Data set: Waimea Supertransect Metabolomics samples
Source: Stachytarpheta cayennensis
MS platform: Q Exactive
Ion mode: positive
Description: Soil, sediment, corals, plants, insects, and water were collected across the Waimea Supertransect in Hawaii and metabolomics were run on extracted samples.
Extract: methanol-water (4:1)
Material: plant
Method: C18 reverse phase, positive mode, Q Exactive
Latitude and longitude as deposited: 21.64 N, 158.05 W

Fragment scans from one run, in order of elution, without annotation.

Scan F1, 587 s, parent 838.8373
90.977 29
158.964 44
226.951 100
294.939 4
362.926 26
430.913 17

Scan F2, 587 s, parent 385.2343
324.326 33
362.828 6
385.234 100

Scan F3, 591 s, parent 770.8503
90.977 30
158.964 45
226.951 100
362.926 19
430.914 10

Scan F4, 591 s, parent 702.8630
90.977 34
158.964 48
226.951 100
294.938 4
362.926 19
430.913 5

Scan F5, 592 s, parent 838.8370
90.977 29
158.964 43
226.951 100
294.938 4
362.926 23
430.914 20

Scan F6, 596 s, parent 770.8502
90.977 31
158.964 46
226.951 100
362.926 19
430.913 9

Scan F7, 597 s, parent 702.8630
90.977 35
158.964 51
226.951 100
294.938 4
362.926 17
430.915 5

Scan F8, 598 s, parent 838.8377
90.977 26
158.964 43
226.951 100
294.938 5
362.926 22
430.913 18

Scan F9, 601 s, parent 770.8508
90.977 35
158.964 50
226.951 100
294.938 4
362.926 19
430.914 10

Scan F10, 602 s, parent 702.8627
90.977 35
158.964 48
226.951 100
294.939 5
362.926 17
430.913 5

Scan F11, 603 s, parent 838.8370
90.977 28
158.964 45
226.951 100
294.938 4
362.926 23
430.913 18

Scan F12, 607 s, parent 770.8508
90.977 34
158.964 46
226.951 100
362.926 21
430.912 9

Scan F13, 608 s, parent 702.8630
90.977 37
158.964 51
226.951 100
294.938 5
362.926 20
430.914 4

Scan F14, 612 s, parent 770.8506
90.977 35
158.964 41
226.951 100
362.926 19
430.914 9

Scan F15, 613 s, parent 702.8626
90.977 34
158.964 48
226.951 100
294.939 4
362.926 17
430.915 4

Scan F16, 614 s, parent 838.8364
90.977 28
158.964 45
226.951 100
362.926 26
430.914 16

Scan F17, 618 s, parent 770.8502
90.977 32
158.964 43
226.951 100
294.939 4
362.926 19
430.913 8

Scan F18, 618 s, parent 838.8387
90.977 26
158.964 44
226.951 100
294.938 5
362.926 24
430.914 19

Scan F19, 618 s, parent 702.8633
90.977 38
158.964 49
226.951 100
294.939 4
362.926 19
430.913 5

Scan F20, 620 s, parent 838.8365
90.977 27
158.964 40
226.951 100
294.938 5
362.926 22
430.914 16

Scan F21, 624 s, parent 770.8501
90.977 35
158.964 46
226.951 100
294.938 4
362.926 19
430.913 8

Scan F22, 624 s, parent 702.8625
90.977 35
158.964 43
226.951 100
362.926 17

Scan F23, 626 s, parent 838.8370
90.977 34
158.964 45
226.951 100
294.939 5
362.926 28
430.914 19

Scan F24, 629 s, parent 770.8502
90.977 31
158.964 42
226.951 100
362.926 18
430.913 8

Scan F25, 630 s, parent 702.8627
90.977 38
158.964 49
226.951 100
294.939 4
362.926 17
430.914 5

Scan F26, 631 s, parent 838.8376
90.977 29
158.964 38
226.951 100
294.938 4
362.926 24
430.913 18

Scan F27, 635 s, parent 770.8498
90.977 37
158.964 51
226.951 100
362.926 19
430.912 11

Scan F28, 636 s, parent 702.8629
90.977 38
158.964 48
226.951 100
294.939 5
362.926 19
430.913 5

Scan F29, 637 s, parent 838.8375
90.977 28
158.964 41
226.951 100
294.939 4
362.926 22
430.913 17

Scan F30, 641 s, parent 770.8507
90.977 34
158.964 48
226.951 100
294.939 5
362.926 19
430.913 10

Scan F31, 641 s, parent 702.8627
90.977 40
158.964 50
226.951 100
294.939 5
362.926 19
430.914 5

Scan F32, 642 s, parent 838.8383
90.977 29
158.964 40
226.951 100
294.939 6
362.926 21
430.913 18

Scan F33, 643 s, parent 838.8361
90.977 33
158.964 40
226.951 100
362.926 22
430.913 17

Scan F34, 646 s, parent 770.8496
90.977 33
158.964 47
226.951 100
362.926 20
430.914 10

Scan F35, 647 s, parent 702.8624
90.977 38
158.964 51
226.951 100
294.938 5
362.926 18
430.915 6

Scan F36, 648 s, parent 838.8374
90.977 30
158.964 43
226.951 100
294.939 5
362.926 24
430.914 18

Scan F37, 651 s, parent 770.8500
90.977 34
158.964 44
226.951 100
362.926 19
430.914 9

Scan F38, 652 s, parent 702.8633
90.977 35
158.964 48
226.951 100
294.939 5
362.926 18
430.913 4

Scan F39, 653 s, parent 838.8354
90.977 29
158.964 38
226.951 100
362.926 23
430.914 17

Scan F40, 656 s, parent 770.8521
90.977 36
158.964 47
226.951 100
362.926 19
430.913 8
